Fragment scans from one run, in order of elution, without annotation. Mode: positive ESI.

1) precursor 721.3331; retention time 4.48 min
peak_mz: 704.391, abundance: 100.0
peak_mz: 705.388, abundance: 56.8
peak_mz: 574.252, abundance: 56.4
peak_mz: 576.274, abundance: 49.2
peak_mz: 412.138, abundance: 30.4
peak_mz: 575.256, abundance: 21.6
peak_mz: 704.595, abundance: 15.0
peak_mz: 577.375, abundance: 10.2
peak_mz: 414.065, abundance: 9.3
peak_mz: 576.474, abundance: 8.0
peak_mz: 574.446, abundance: 8.0
peak_mz: 394.009, abundance: 5.7
peak_mz: 413.115, abundance: 5.5
peak_mz: 705.589, abundance: 4.5

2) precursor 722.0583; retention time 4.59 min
peak_mz: 576.267, abundance: 100.0
peak_mz: 720.384, abundance: 59.5
peak_mz: 577.223, abundance: 52.2
peak_mz: 414.230, abundance: 25.2
peak_mz: 574.200, abundance: 19.3
peak_mz: 704.375, abundance: 17.8
peak_mz: 576.460, abundance: 16.0
peak_mz: 578.218, abundance: 13.6
peak_mz: 705.356, abundance: 11.1
peak_mz: 413.994, abundance: 10.4
peak_mz: 575.311, abundance: 9.6
peak_mz: 415.088, abundance: 8.8
peak_mz: 380.230, abundance: 7.9
peak_mz: 390.803, abundance: 6.1

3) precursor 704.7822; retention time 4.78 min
peak_mz: 558.273, abundance: 100.0
peak_mz: 559.298, abundance: 36.3
peak_mz: 560.303, abundance: 21.4
peak_mz: 396.188, abundance: 18.5
peak_mz: 558.440, abundance: 13.4
peak_mz: 378.197, abundance: 12.7
peak_mz: 395.974, abundance: 8.7
peak_mz: 492.928, abundance: 6.2
peak_mz: 226.959, abundance: 5.0
peak_mz: 397.117, abundance: 4.3
peak_mz: 377.655, abundance: 4.3

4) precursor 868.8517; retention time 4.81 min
peak_mz: 850.486, abundance: 100.0
peak_mz: 851.451, abundance: 58.3
peak_mz: 850.765, abundance: 14.9
peak_mz: 852.375, abundance: 12.2
peak_mz: 725.335, abundance: 12.0
peak_mz: 706.441, abundance: 11.8
peak_mz: 416.085, abundance: 10.5
peak_mz: 852.537, abundance: 8.1
peak_mz: 397.991, abundance: 6.4
peak_mz: 379.209, abundance: 6.1
peak_mz: 724.609, abundance: 6.0
peak_mz: 704.429, abundance: 5.9
peak_mz: 444.022, abundance: 4.7
peak_mz: 724.310, abundance: 4.1

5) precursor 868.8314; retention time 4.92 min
peak_mz: 706.382, abundance: 100.0
peak_mz: 722.421, abundance: 87.0
peak_mz: 398.155, abundance: 83.1
peak_mz: 850.422, abundance: 79.9
peak_mz: 707.393, abundance: 75.6
peak_mz: 723.359, abundance: 45.9
peak_mz: 851.455, abundance: 33.4
peak_mz: 399.157, abundance: 25.8
peak_mz: 706.538, abundance: 21.9
peak_mz: 724.423, abundance: 20.4
peak_mz: 708.458, abundance: 13.9
peak_mz: 850.625, abundance: 13.6
peak_mz: 380.073, abundance: 13.2
peak_mz: 852.475, abundance: 12.1

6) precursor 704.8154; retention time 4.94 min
peak_mz: 560.273, abundance: 100.0
peak_mz: 561.283, abundance: 48.2
peak_mz: 398.166, abundance: 40.8
peak_mz: 560.480, abundance: 19.4
peak_mz: 399.148, abundance: 10.6
peak_mz: 558.311, abundance: 8.6
peak_mz: 380.165, abundance: 5.6
peak_mz: 396.110, abundance: 4.0

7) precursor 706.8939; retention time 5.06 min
peak_mz: 560.246, abundance: 100.0
peak_mz: 561.312, abundance: 46.7
peak_mz: 398.130, abundance: 36.1
peak_mz: 562.265, abundance: 9.7
peak_mz: 399.156, abundance: 8.7
peak_mz: 560.473, abundance: 7.9
peak_mz: 380.101, abundance: 5.0

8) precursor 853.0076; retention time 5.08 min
peak_mz: 707.378, abundance: 100.0
peak_mz: 706.412, abundance: 90.2
peak_mz: 398.185, abundance: 39.3
peak_mz: 708.409, abundance: 26.1
peak_mz: 399.126, abundance: 20.6
peak_mz: 707.548, abundance: 18.6
peak_mz: 706.620, abundance: 14.4
peak_mz: 709.399, abundance: 7.4
peak_mz: 560.328, abundance: 6.8
peak_mz: 400.060, abundance: 5.1

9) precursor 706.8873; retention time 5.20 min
peak_mz: 560.295, abundance: 100.0
peak_mz: 561.270, abundance: 45.7
peak_mz: 398.170, abundance: 36.2
peak_mz: 560.447, abundance: 10.7
peak_mz: 562.338, abundance: 9.1
peak_mz: 399.157, abundance: 8.9
peak_mz: 380.168, abundance: 6.9

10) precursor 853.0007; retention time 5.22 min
peak_mz: 706.429, abundance: 100.0
peak_mz: 707.412, abundance: 76.4
peak_mz: 398.133, abundance: 38.0
peak_mz: 708.430, abundance: 24.8
peak_mz: 706.614, abundance: 14.8
peak_mz: 399.151, abundance: 13.7
peak_mz: 850.593, abundance: 8.5
peak_mz: 380.148, abundance: 5.6

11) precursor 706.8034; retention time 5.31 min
peak_mz: 560.273, abundance: 100.0
peak_mz: 561.284, abundance: 51.8
peak_mz: 398.169, abundance: 40.2
peak_mz: 562.291, abundance: 10.6
peak_mz: 399.141, abundance: 9.3
peak_mz: 380.169, abundance: 7.4

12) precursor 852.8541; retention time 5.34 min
peak_mz: 706.399, abundance: 100.0
peak_mz: 707.382, abundance: 73.9
peak_mz: 398.144, abundance: 28.3
peak_mz: 708.398, abundance: 20.9
peak_mz: 399.129, abundance: 14.9
peak_mz: 706.591, abundance: 14.0
peak_mz: 644.336, abundance: 5.6
peak_mz: 560.254, abundance: 5.4
peak_mz: 709.382, abundance: 4.4

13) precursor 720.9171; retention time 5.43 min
peak_mz: 574.264, abundance: 100.0
peak_mz: 575.303, abundance: 59.4
peak_mz: 412.146, abundance: 35.3
peak_mz: 574.440, abundance: 23.9
peak_mz: 576.296, abundance: 12.4
peak_mz: 412.324, abundance: 11.2
peak_mz: 413.193, abundance: 9.4
peak_mz: 394.165, abundance: 8.8
peak_mz: 235.991, abundance: 5.9

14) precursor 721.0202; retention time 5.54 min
peak_mz: 574.267, abundance: 100.0
peak_mz: 704.570, abundance: 92.4
peak_mz: 412.126, abundance: 83.2
peak_mz: 705.368, abundance: 70.0
peak_mz: 690.468, abundance: 54.8
peak_mz: 684.089, abundance: 52.1
peak_mz: 573.429, abundance: 49.1
peak_mz: 691.538, abundance: 49.0
peak_mz: 578.491, abundance: 46.8
peak_mz: 557.147, abundance: 34.4
peak_mz: 204.027, abundance: 33.3
peak_mz: 677.303, abundance: 29.2
peak_mz: 702.311, abundance: 28.1
peak_mz: 575.232, abundance: 26.7

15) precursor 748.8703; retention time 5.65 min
peak_mz: 602.323, abundance: 100.0
peak_mz: 603.287, abundance: 42.9
peak_mz: 602.497, abundance: 20.7
peak_mz: 604.381, abundance: 17.6
peak_mz: 681.148, abundance: 13.0
peak_mz: 695.028, abundance: 12.9
peak_mz: 726.277, abundance: 10.8
peak_mz: 731.042, abundance: 10.0
peak_mz: 560.296, abundance: 9.3
peak_mz: 570.304, abundance: 9.3
peak_mz: 410.901, abundance: 9.3
peak_mz: 398.170, abundance: 8.0
peak_mz: 227.084, abundance: 7.7
peak_mz: 604.186, abundance: 7.4

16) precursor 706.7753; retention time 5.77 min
peak_mz: 560.184, abundance: 100.0
peak_mz: 561.243, abundance: 65.2
peak_mz: 560.364, abundance: 53.0
peak_mz: 398.297, abundance: 34.5
peak_mz: 399.208, abundance: 24.1
peak_mz: 380.213, abundance: 10.7
peak_mz: 645.022, abundance: 10.5
peak_mz: 252.959, abundance: 9.7
peak_mz: 480.178, abundance: 9.6
peak_mz: 372.959, abundance: 9.0
peak_mz: 564.274, abundance: 8.7
peak_mz: 695.022, abundance: 8.2
peak_mz: 662.303, abundance: 8.1
peak_mz: 570.177, abundance: 7.3

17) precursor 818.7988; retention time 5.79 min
peak_mz: 704.398, abundance: 100.0
peak_mz: 705.353, abundance: 55.2
peak_mz: 706.452, abundance: 24.5
peak_mz: 562.219, abundance: 12.9
peak_mz: 707.323, abundance: 7.8
peak_mz: 773.216, abundance: 7.3
peak_mz: 560.414, abundance: 6.9
peak_mz: 560.207, abundance: 6.6
peak_mz: 412.053, abundance: 6.5
peak_mz: 737.054, abundance: 6.3
peak_mz: 560.622, abundance: 6.1
peak_mz: 770.928, abundance: 5.9
peak_mz: 561.433, abundance: 4.4
peak_mz: 801.054, abundance: 4.0

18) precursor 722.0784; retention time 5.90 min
peak_mz: 703.346, abundance: 100.0
peak_mz: 213.036, abundance: 43.7
peak_mz: 395.025, abundance: 38.7
peak_mz: 705.299, abundance: 37.5
peak_mz: 413.082, abundance: 37.0
peak_mz: 250.963, abundance: 32.9
peak_mz: 704.339, abundance: 24.1
peak_mz: 264.076, abundance: 23.1
peak_mz: 623.171, abundance: 22.0
peak_mz: 576.257, abundance: 18.9
peak_mz: 397.088, abundance: 18.9
peak_mz: 575.209, abundance: 18.0
peak_mz: 396.108, abundance: 16.4
peak_mz: 577.325, abundance: 15.2

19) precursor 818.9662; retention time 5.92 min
peak_mz: 704.382, abundance: 100.0
peak_mz: 705.442, abundance: 40.2
peak_mz: 706.390, abundance: 17.3
peak_mz: 704.548, abundance: 9.0
peak_mz: 560.286, abundance: 6.9
peak_mz: 707.301, abundance: 5.7
peak_mz: 398.141, abundance: 5.4
peak_mz: 558.243, abundance: 4.9

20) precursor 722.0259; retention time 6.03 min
peak_mz: 621.866, abundance: 100.0
peak_mz: 609.585, abundance: 94.1
peak_mz: 333.991, abundance: 89.9
peak_mz: 704.837, abundance: 83.0
peak_mz: 704.456, abundance: 81.1
peak_mz: 608.241, abundance: 79.5
peak_mz: 703.087, abundance: 71.0
peak_mz: 666.028, abundance: 66.2
peak_mz: 396.084, abundance: 65.8
peak_mz: 484.116, abundance: 64.7
peak_mz: 461.741, abundance: 52.5
peak_mz: 527.992, abundance: 52.4
peak_mz: 271.147, abundance: 51.3
peak_mz: 389.808, abundance: 50.2

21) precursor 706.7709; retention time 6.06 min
peak_mz: 560.249, abundance: 100.0
peak_mz: 561.209, abundance: 68.0
peak_mz: 398.178, abundance: 61.8
peak_mz: 561.429, abundance: 33.7
peak_mz: 562.318, abundance: 21.6
peak_mz: 688.186, abundance: 19.0
peak_mz: 381.169, abundance: 11.1
peak_mz: 532.991, abundance: 10.4
peak_mz: 399.055, abundance: 9.6
peak_mz: 370.866, abundance: 9.4
peak_mz: 386.022, abundance: 7.9
peak_mz: 652.118, abundance: 7.9
peak_mz: 380.053, abundance: 7.3
peak_mz: 316.991, abundance: 6.6

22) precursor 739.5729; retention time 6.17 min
peak_mz: 721.333, abundance: 100.0
peak_mz: 722.219, abundance: 52.1
peak_mz: 721.026, abundance: 33.1
peak_mz: 271.067, abundance: 29.2
peak_mz: 593.221, abundance: 26.9
peak_mz: 594.185, abundance: 24.2
peak_mz: 526.053, abundance: 22.4
peak_mz: 395.056, abundance: 18.4
peak_mz: 722.432, abundance: 17.2
peak_mz: 452.062, abundance: 17.1
peak_mz: 509.834, abundance: 16.2
peak_mz: 577.307, abundance: 16.0
peak_mz: 363.747, abundance: 15.3
peak_mz: 663.274, abundance: 14.9

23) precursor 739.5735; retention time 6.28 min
peak_mz: 593.231, abundance: 100.0
peak_mz: 721.393, abundance: 80.6
peak_mz: 693.178, abundance: 73.2
peak_mz: 463.897, abundance: 59.2
peak_mz: 593.803, abundance: 42.4
peak_mz: 433.147, abundance: 36.5
peak_mz: 413.084, abundance: 34.5
peak_mz: 579.180, abundance: 34.3
peak_mz: 595.334, abundance: 34.0
peak_mz: 610.023, abundance: 31.3
peak_mz: 283.053, abundance: 29.2
peak_mz: 396.209, abundance: 28.9
peak_mz: 678.335, abundance: 27.2
peak_mz: 239.052, abundance: 26.0

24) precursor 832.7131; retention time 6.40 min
peak_mz: 802.264, abundance: 100.0
peak_mz: 803.338, abundance: 87.8
peak_mz: 772.274, abundance: 40.3
peak_mz: 412.020, abundance: 31.5
peak_mz: 804.194, abundance: 30.7
peak_mz: 443.954, abundance: 27.0
peak_mz: 814.303, abundance: 19.3
peak_mz: 773.182, abundance: 19.0
peak_mz: 505.991, abundance: 18.9
peak_mz: 768.117, abundance: 18.9
peak_mz: 771.347, abundance: 18.9
peak_mz: 565.119, abundance: 18.6
peak_mz: 813.041, abundance: 17.5
peak_mz: 412.968, abundance: 16.3

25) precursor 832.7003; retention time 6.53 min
peak_mz: 802.286, abundance: 100.0
peak_mz: 803.295, abundance: 49.4
peak_mz: 772.265, abundance: 25.2
peak_mz: 412.104, abundance: 17.0
peak_mz: 442.799, abundance: 11.6
peak_mz: 773.300, abundance: 10.9
peak_mz: 801.271, abundance: 8.7
peak_mz: 804.237, abundance: 8.4
peak_mz: 774.260, abundance: 6.4
peak_mz: 814.358, abundance: 5.2
peak_mz: 815.180, abundance: 4.8
peak_mz: 443.981, abundance: 4.3
peak_mz: 303.678, abundance: 4.1
peak_mz: 768.300, abundance: 4.1

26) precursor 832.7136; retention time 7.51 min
peak_mz: 802.330, abundance: 100.0
peak_mz: 803.252, abundance: 54.7
peak_mz: 773.272, abundance: 25.3
peak_mz: 772.298, abundance: 25.3
peak_mz: 804.221, abundance: 15.2
peak_mz: 774.322, abundance: 9.2
peak_mz: 814.315, abundance: 5.7
peak_mz: 800.459, abundance: 5.3
peak_mz: 784.251, abundance: 5.1
peak_mz: 802.622, abundance: 4.6
peak_mz: 785.313, abundance: 4.5

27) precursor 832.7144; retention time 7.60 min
peak_mz: 802.259, abundance: 100.0
peak_mz: 803.246, abundance: 51.6
peak_mz: 773.157, abundance: 23.6
peak_mz: 804.309, abundance: 16.8
peak_mz: 772.265, abundance: 15.5
peak_mz: 774.156, abundance: 14.7
peak_mz: 772.740, abundance: 13.7
peak_mz: 802.521, abundance: 8.3
peak_mz: 803.438, abundance: 7.9
peak_mz: 815.296, abundance: 7.1
peak_mz: 499.962, abundance: 6.8
peak_mz: 814.303, abundance: 6.6
peak_mz: 441.941, abundance: 6.5
peak_mz: 784.214, abundance: 6.4

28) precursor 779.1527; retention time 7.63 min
peak_mz: 371.986, abundance: 100.0
peak_mz: 372.959, abundance: 25.0
peak_mz: 353.985, abundance: 21.5
peak_mz: 354.968, abundance: 17.3
peak_mz: 392.941, abundance: 12.8
peak_mz: 391.398, abundance: 10.6
peak_mz: 390.057, abundance: 9.8
peak_mz: 617.074, abundance: 9.1
peak_mz: 761.172, abundance: 9.0
peak_mz: 613.991, abundance: 8.1
peak_mz: 646.117, abundance: 7.5
peak_mz: 280.111, abundance: 7.1
peak_mz: 637.162, abundance: 7.1
peak_mz: 777.366, abundance: 7.1

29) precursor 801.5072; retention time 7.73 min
peak_mz: 411.988, abundance: 100.0
peak_mz: 413.006, abundance: 15.6
peak_mz: 771.326, abundance: 11.5
peak_mz: 436.937, abundance: 5.0
peak_mz: 772.468, abundance: 4.1

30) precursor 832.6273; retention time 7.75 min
peak_mz: 802.278, abundance: 100.0
peak_mz: 803.271, abundance: 86.9
peak_mz: 536.053, abundance: 25.5
peak_mz: 368.907, abundance: 23.5
peak_mz: 584.040, abundance: 20.6
peak_mz: 816.303, abundance: 18.4
peak_mz: 815.477, abundance: 16.5
peak_mz: 772.311, abundance: 15.4
peak_mz: 804.321, abundance: 14.7
peak_mz: 503.024, abundance: 14.5
peak_mz: 784.300, abundance: 14.1
peak_mz: 455.232, abundance: 13.1
peak_mz: 814.406, abundance: 12.9
peak_mz: 553.726, abundance: 11.2

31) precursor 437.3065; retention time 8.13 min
peak_mz: 302.906, abundance: 100.0
peak_mz: 303.983, abundance: 18.5
peak_mz: 377.867, abundance: 13.0
peak_mz: 259.866, abundance: 7.8
peak_mz: 231.022, abundance: 7.4
peak_mz: 288.868, abundance: 6.2
peak_mz: 168.897, abundance: 4.4
peak_mz: 304.900, abundance: 4.1
peak_mz: 349.994, abundance: 4.0

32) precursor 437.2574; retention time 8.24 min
peak_mz: 302.898, abundance: 100.0
peak_mz: 303.900, abundance: 41.0
peak_mz: 303.300, abundance: 22.0
peak_mz: 304.086, abundance: 20.7
peak_mz: 259.991, abundance: 17.8
peak_mz: 302.053, abundance: 10.5

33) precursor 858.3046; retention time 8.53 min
peak_mz: 436.987, abundance: 100.0
peak_mz: 444.020, abundance: 25.6
peak_mz: 437.985, abundance: 18.7
peak_mz: 723.154, abundance: 11.7
peak_mz: 717.218, abundance: 6.8
peak_mz: 445.060, abundance: 5.6
peak_mz: 579.979, abundance: 4.3
peak_mz: 718.240, abundance: 4.1

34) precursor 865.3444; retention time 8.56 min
peak_mz: 444.038, abundance: 100.0
peak_mz: 723.085, abundance: 24.4
peak_mz: 833.269, abundance: 21.4
peak_mz: 802.186, abundance: 17.0
peak_mz: 788.772, abundance: 16.4
peak_mz: 797.253, abundance: 14.1
peak_mz: 692.194, abundance: 13.9
peak_mz: 445.099, abundance: 13.7
peak_mz: 586.090, abundance: 13.2
peak_mz: 803.148, abundance: 12.6
peak_mz: 576.989, abundance: 12.3
peak_mz: 444.928, abundance: 11.7
peak_mz: 847.211, abundance: 11.6
peak_mz: 818.247, abundance: 11.0

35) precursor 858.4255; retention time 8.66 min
peak_mz: 775.363, abundance: 100.0
peak_mz: 443.881, abundance: 64.0
peak_mz: 775.139, abundance: 57.7
peak_mz: 777.992, abundance: 52.6
peak_mz: 444.990, abundance: 51.6
peak_mz: 812.522, abundance: 51.6
peak_mz: 776.271, abundance: 51.1
peak_mz: 506.740, abundance: 45.1
peak_mz: 659.803, abundance: 35.9
peak_mz: 574.085, abundance: 35.8
peak_mz: 601.584, abundance: 34.7
peak_mz: 568.866, abundance: 33.7
peak_mz: 804.273, abundance: 33.1
peak_mz: 436.904, abundance: 32.9

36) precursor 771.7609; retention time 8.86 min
peak_mz: 741.347, abundance: 100.0
peak_mz: 742.376, abundance: 37.0
peak_mz: 753.324, abundance: 22.4
peak_mz: 711.371, abundance: 16.9
peak_mz: 597.091, abundance: 13.0
peak_mz: 712.428, abundance: 12.0
peak_mz: 567.265, abundance: 11.4
peak_mz: 743.310, abundance: 11.3
peak_mz: 754.399, abundance: 9.3
peak_mz: 568.110, abundance: 6.1
peak_mz: 566.136, abundance: 6.0
peak_mz: 713.356, abundance: 5.9
peak_mz: 597.293, abundance: 5.9
peak_mz: 541.060, abundance: 4.7

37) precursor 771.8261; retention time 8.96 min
peak_mz: 741.361, abundance: 100.0
peak_mz: 742.371, abundance: 57.2
peak_mz: 711.334, abundance: 11.9
peak_mz: 567.146, abundance: 11.7
peak_mz: 597.230, abundance: 9.7
peak_mz: 743.360, abundance: 8.6
peak_mz: 492.084, abundance: 8.2
peak_mz: 712.357, abundance: 7.8
peak_mz: 598.087, abundance: 7.0
peak_mz: 753.370, abundance: 6.8
peak_mz: 537.195, abundance: 6.3
peak_mz: 595.023, abundance: 5.3
peak_mz: 511.046, abundance: 5.3
peak_mz: 648.349, abundance: 4.9

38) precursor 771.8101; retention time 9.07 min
peak_mz: 741.371, abundance: 100.0
peak_mz: 742.329, abundance: 61.7
peak_mz: 567.151, abundance: 13.4
peak_mz: 711.353, abundance: 13.3
peak_mz: 597.136, abundance: 12.5
peak_mz: 743.550, abundance: 11.9
peak_mz: 734.375, abundance: 10.9
peak_mz: 754.258, abundance: 10.8
peak_mz: 670.227, abundance: 10.2
peak_mz: 394.835, abundance: 9.8
peak_mz: 717.241, abundance: 9.3
peak_mz: 734.178, abundance: 8.6
peak_mz: 635.960, abundance: 8.3
peak_mz: 541.210, abundance: 8.1

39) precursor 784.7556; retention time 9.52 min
peak_mz: 756.235, abundance: 100.0
peak_mz: 738.411, abundance: 73.4
peak_mz: 754.380, abundance: 69.8
peak_mz: 369.928, abundance: 43.1
peak_mz: 504.959, abundance: 42.0
peak_mz: 742.119, abundance: 38.5
peak_mz: 445.710, abundance: 35.1
peak_mz: 426.915, abundance: 34.3
peak_mz: 755.272, abundance: 34.2
peak_mz: 767.240, abundance: 32.0
peak_mz: 775.241, abundance: 29.4
peak_mz: 349.992, abundance: 28.7
peak_mz: 766.163, abundance: 27.5
peak_mz: 719.397, abundance: 26.1

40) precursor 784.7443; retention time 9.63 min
peak_mz: 711.395, abundance: 100.0
peak_mz: 498.099, abundance: 91.7
peak_mz: 753.904, abundance: 86.6
peak_mz: 767.178, abundance: 83.9
peak_mz: 655.241, abundance: 67.2
peak_mz: 756.226, abundance: 65.5
peak_mz: 395.741, abundance: 64.5
peak_mz: 743.062, abundance: 59.5
peak_mz: 425.881, abundance: 58.6
peak_mz: 593.991, abundance: 53.2
peak_mz: 765.216, abundance: 49.7
peak_mz: 755.275, abundance: 43.8
peak_mz: 502.053, abundance: 40.5
peak_mz: 731.245, abundance: 38.5

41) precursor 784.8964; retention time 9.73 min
peak_mz: 725.147, abundance: 100.0
peak_mz: 488.835, abundance: 96.9
peak_mz: 708.428, abundance: 91.7
peak_mz: 640.460, abundance: 68.7
peak_mz: 747.401, abundance: 68.0
peak_mz: 335.929, abundance: 52.2
peak_mz: 747.209, abundance: 49.2
peak_mz: 701.303, abundance: 47.4
peak_mz: 547.148, abundance: 45.7
peak_mz: 587.366, abundance: 45.5
peak_mz: 507.085, abundance: 44.4
peak_mz: 504.930, abundance: 43.0
peak_mz: 440.991, abundance: 40.6
peak_mz: 748.098, abundance: 37.3

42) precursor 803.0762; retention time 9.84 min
peak_mz: 771.246, abundance: 100.0
peak_mz: 773.294, abundance: 49.3
peak_mz: 429.913, abundance: 39.5
peak_mz: 772.220, abundance: 31.8
peak_mz: 741.295, abundance: 19.1
peak_mz: 774.249, abundance: 17.4
peak_mz: 399.922, abundance: 16.0
peak_mz: 430.885, abundance: 13.8
peak_mz: 638.056, abundance: 11.4
peak_mz: 428.966, abundance: 9.1
peak_mz: 745.289, abundance: 9.1
peak_mz: 742.245, abundance: 9.0
peak_mz: 715.234, abundance: 7.1
peak_mz: 426.798, abundance: 6.9

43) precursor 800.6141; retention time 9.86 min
peak_mz: 770.267, abundance: 100.0
peak_mz: 771.279, abundance: 63.8
peak_mz: 637.090, abundance: 55.6
peak_mz: 638.118, abundance: 33.4
peak_mz: 426.966, abundance: 18.7
peak_mz: 625.135, abundance: 13.7
peak_mz: 740.239, abundance: 11.2
peak_mz: 741.268, abundance: 10.4
peak_mz: 639.113, abundance: 10.2
peak_mz: 626.095, abundance: 9.1
peak_mz: 624.119, abundance: 8.6
peak_mz: 782.334, abundance: 8.1
peak_mz: 772.271, abundance: 7.9
peak_mz: 753.257, abundance: 7.7

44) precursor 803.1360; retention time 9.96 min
peak_mz: 771.331, abundance: 100.0
peak_mz: 773.272, abundance: 63.1
peak_mz: 770.376, abundance: 55.8
peak_mz: 429.953, abundance: 45.2
peak_mz: 772.309, abundance: 42.4
peak_mz: 741.291, abundance: 31.4
peak_mz: 774.263, abundance: 27.3
peak_mz: 743.279, abundance: 15.1
peak_mz: 427.962, abundance: 14.6
peak_mz: 742.331, abundance: 14.5
peak_mz: 399.951, abundance: 12.2
peak_mz: 715.329, abundance: 10.7
peak_mz: 430.981, abundance: 9.8
peak_mz: 638.174, abundance: 8.8

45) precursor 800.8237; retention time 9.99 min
peak_mz: 771.280, abundance: 100.0
peak_mz: 770.326, abundance: 77.8
peak_mz: 741.295, abundance: 51.9
peak_mz: 772.287, abundance: 41.3
peak_mz: 637.131, abundance: 22.0
peak_mz: 638.138, abundance: 18.8
peak_mz: 742.308, abundance: 16.5
peak_mz: 427.980, abundance: 14.3
peak_mz: 783.334, abundance: 8.6
peak_mz: 769.326, abundance: 7.7
peak_mz: 626.179, abundance: 6.6
peak_mz: 426.978, abundance: 6.3
peak_mz: 428.955, abundance: 6.2
peak_mz: 753.352, abundance: 6.1

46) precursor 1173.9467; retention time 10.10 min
peak_mz: 800.321, abundance: 100.0
peak_mz: 770.302, abundance: 42.0
peak_mz: 801.272, abundance: 34.9
peak_mz: 798.432, abundance: 19.3
peak_mz: 637.145, abundance: 16.4
peak_mz: 771.321, abundance: 12.8
peak_mz: 638.182, abundance: 10.6
peak_mz: 799.455, abundance: 9.7
peak_mz: 768.399, abundance: 7.0
peak_mz: 427.015, abundance: 6.6
peak_mz: 800.747, abundance: 5.6
peak_mz: 769.361, abundance: 4.2
peak_mz: 752.340, abundance: 4.0

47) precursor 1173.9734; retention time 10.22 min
peak_mz: 800.282, abundance: 100.0
peak_mz: 770.292, abundance: 38.9
peak_mz: 798.375, abundance: 33.3
peak_mz: 637.148, abundance: 15.5
peak_mz: 799.354, abundance: 12.5
peak_mz: 801.313, abundance: 11.3
peak_mz: 638.169, abundance: 10.8
peak_mz: 768.382, abundance: 7.2
peak_mz: 607.135, abundance: 5.7
peak_mz: 426.950, abundance: 5.3
peak_mz: 624.162, abundance: 4.5
peak_mz: 608.145, abundance: 4.4
peak_mz: 752.275, abundance: 4.2
peak_mz: 626.203, abundance: 4.0

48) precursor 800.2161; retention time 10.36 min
peak_mz: 770.288, abundance: 100.0
peak_mz: 771.271, abundance: 73.5
peak_mz: 741.326, abundance: 20.1
peak_mz: 637.126, abundance: 15.1
peak_mz: 772.320, abundance: 12.3
peak_mz: 638.093, abundance: 10.4
peak_mz: 740.279, abundance: 9.1
peak_mz: 427.927, abundance: 7.7
peak_mz: 768.357, abundance: 5.9
peak_mz: 753.406, abundance: 5.4
peak_mz: 426.996, abundance: 5.1
peak_mz: 769.357, abundance: 4.8
peak_mz: 752.281, abundance: 4.6
peak_mz: 567.085, abundance: 4.2

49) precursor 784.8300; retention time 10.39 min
peak_mz: 756.296, abundance: 100.0
peak_mz: 726.323, abundance: 86.4
peak_mz: 743.179, abundance: 80.2
peak_mz: 594.334, abundance: 73.2
peak_mz: 676.289, abundance: 61.5
peak_mz: 537.101, abundance: 60.1
peak_mz: 687.346, abundance: 57.3
peak_mz: 725.207, abundance: 56.6
peak_mz: 549.168, abundance: 55.5
peak_mz: 675.288, abundance: 48.3
peak_mz: 767.272, abundance: 44.4
peak_mz: 699.400, abundance: 44.3
peak_mz: 528.397, abundance: 41.7
peak_mz: 665.648, abundance: 40.8

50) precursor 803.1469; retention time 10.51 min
peak_mz: 771.305, abundance: 100.0
peak_mz: 773.265, abundance: 80.0
peak_mz: 429.922, abundance: 58.8
peak_mz: 772.275, abundance: 54.8
peak_mz: 638.150, abundance: 41.1
peak_mz: 774.246, abundance: 36.9
peak_mz: 741.254, abundance: 30.4
peak_mz: 783.279, abundance: 18.2
peak_mz: 428.022, abundance: 17.7
peak_mz: 430.868, abundance: 17.3
peak_mz: 784.296, abundance: 13.2
peak_mz: 639.107, abundance: 12.8
peak_mz: 399.956, abundance: 12.1
peak_mz: 431.974, abundance: 11.8

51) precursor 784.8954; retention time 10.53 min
peak_mz: 766.394, abundance: 100.0
peak_mz: 754.459, abundance: 84.9
peak_mz: 739.303, abundance: 59.8
peak_mz: 622.960, abundance: 58.8
peak_mz: 544.210, abundance: 58.7
peak_mz: 676.397, abundance: 54.9
peak_mz: 619.585, abundance: 52.1
peak_mz: 505.022, abundance: 51.2
peak_mz: 703.242, abundance: 49.7
peak_mz: 778.844, abundance: 49.4
peak_mz: 675.116, abundance: 46.5
peak_mz: 712.422, abundance: 44.2
peak_mz: 738.257, abundance: 41.9
peak_mz: 518.303, abundance: 41.7

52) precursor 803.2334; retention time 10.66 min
peak_mz: 771.308, abundance: 100.0
peak_mz: 638.131, abundance: 64.6
peak_mz: 773.220, abundance: 59.4
peak_mz: 429.934, abundance: 58.8
peak_mz: 772.307, abundance: 47.9
peak_mz: 639.143, abundance: 36.6
peak_mz: 427.927, abundance: 36.5
peak_mz: 741.388, abundance: 28.2
peak_mz: 774.273, abundance: 23.7
peak_mz: 753.201, abundance: 20.2
peak_mz: 625.093, abundance: 18.6
peak_mz: 743.239, abundance: 18.2
peak_mz: 399.868, abundance: 17.0
peak_mz: 801.435, abundance: 16.9

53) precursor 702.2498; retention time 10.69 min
peak_mz: 503.077, abundance: 100.0
peak_mz: 682.609, abundance: 56.4
peak_mz: 683.474, abundance: 12.8
peak_mz: 683.716, abundance: 10.0
peak_mz: 504.078, abundance: 9.6
peak_mz: 415.042, abundance: 9.4
peak_mz: 684.617, abundance: 8.1
peak_mz: 664.626, abundance: 6.1
peak_mz: 459.099, abundance: 4.4
peak_mz: 352.942, abundance: 4.1
peak_mz: 685.261, abundance: 4.0

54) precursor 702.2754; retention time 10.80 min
peak_mz: 682.572, abundance: 100.0
peak_mz: 683.659, abundance: 42.8
peak_mz: 503.068, abundance: 18.7
peak_mz: 664.607, abundance: 14.7
peak_mz: 665.568, abundance: 14.6
peak_mz: 684.676, abundance: 11.5
peak_mz: 664.352, abundance: 7.1
peak_mz: 282.183, abundance: 6.0

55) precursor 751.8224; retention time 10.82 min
peak_mz: 709.257, abundance: 100.0
peak_mz: 571.151, abundance: 93.6
peak_mz: 277.041, abundance: 79.3
peak_mz: 570.450, abundance: 73.6
peak_mz: 292.022, abundance: 66.0
peak_mz: 720.256, abundance: 63.7
peak_mz: 707.403, abundance: 62.3
peak_mz: 552.451, abundance: 57.4
peak_mz: 515.834, abundance: 56.8
peak_mz: 376.115, abundance: 53.1
peak_mz: 721.348, abundance: 51.0
peak_mz: 508.116, abundance: 47.5
peak_mz: 733.352, abundance: 42.9
peak_mz: 714.230, abundance: 41.9

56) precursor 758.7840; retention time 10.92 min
peak_mz: 720.276, abundance: 100.0
peak_mz: 700.741, abundance: 90.1
peak_mz: 729.393, abundance: 74.2
peak_mz: 716.264, abundance: 67.7
peak_mz: 714.225, abundance: 57.2
peak_mz: 721.283, abundance: 57.1
peak_mz: 740.434, abundance: 55.6
peak_mz: 713.326, abundance: 52.7
peak_mz: 698.241, abundance: 52.5
peak_mz: 430.904, abundance: 52.4
peak_mz: 437.173, abundance: 52.1
peak_mz: 727.529, abundance: 52.1
peak_mz: 575.352, abundance: 50.6
peak_mz: 616.314, abundance: 50.4

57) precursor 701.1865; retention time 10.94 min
peak_mz: 682.598, abundance: 100.0
peak_mz: 683.543, abundance: 42.4
peak_mz: 664.567, abundance: 21.5
peak_mz: 665.605, abundance: 13.9
peak_mz: 684.613, abundance: 11.4
peak_mz: 683.704, abundance: 10.1
peak_mz: 684.844, abundance: 6.9
peak_mz: 681.431, abundance: 6.8

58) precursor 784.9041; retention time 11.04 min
peak_mz: 766.326, abundance: 100.0
peak_mz: 765.510, abundance: 97.5
peak_mz: 511.991, abundance: 94.2
peak_mz: 342.775, abundance: 77.8
peak_mz: 684.366, abundance: 73.9
peak_mz: 649.618, abundance: 71.7
peak_mz: 437.026, abundance: 71.0
peak_mz: 741.053, abundance: 66.0
peak_mz: 700.807, abundance: 57.6
peak_mz: 768.613, abundance: 56.5
peak_mz: 685.312, abundance: 54.6
peak_mz: 737.335, abundance: 54.0
peak_mz: 470.148, abundance: 52.1
peak_mz: 399.991, abundance: 51.8

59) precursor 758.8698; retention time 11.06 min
peak_mz: 728.387, abundance: 100.0
peak_mz: 429.868, abundance: 59.4
peak_mz: 739.287, abundance: 55.1
peak_mz: 381.928, abundance: 41.7
peak_mz: 383.889, abundance: 34.1
peak_mz: 743.241, abundance: 32.8
peak_mz: 677.162, abundance: 32.3
peak_mz: 738.897, abundance: 32.0
peak_mz: 374.993, abundance: 31.6
peak_mz: 463.024, abundance: 31.3
peak_mz: 602.178, abundance: 31.2
peak_mz: 519.993, abundance: 30.7
peak_mz: 646.492, abundance: 30.4
peak_mz: 401.928, abundance: 28.7

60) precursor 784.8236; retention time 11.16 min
peak_mz: 449.012, abundance: 100.0
peak_mz: 685.383, abundance: 49.8
peak_mz: 753.542, abundance: 47.5
peak_mz: 437.197, abundance: 46.0
peak_mz: 411.921, abundance: 40.6
peak_mz: 523.209, abundance: 37.7
peak_mz: 452.980, abundance: 36.9
peak_mz: 503.065, abundance: 34.0
peak_mz: 324.898, abundance: 33.3
peak_mz: 709.366, abundance: 30.7
peak_mz: 344.834, abundance: 30.2
peak_mz: 750.463, abundance: 26.7
peak_mz: 424.084, abundance: 26.5
peak_mz: 700.969, abundance: 26.4

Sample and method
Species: Fungi
Instrument: amaZon X
Preparation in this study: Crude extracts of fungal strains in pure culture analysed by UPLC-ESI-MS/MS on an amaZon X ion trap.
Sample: material: crude extract of pure fungal culture; method: UPLC-ESI-MS/MS, amaZon X; setting: root endosphere isolate
Title: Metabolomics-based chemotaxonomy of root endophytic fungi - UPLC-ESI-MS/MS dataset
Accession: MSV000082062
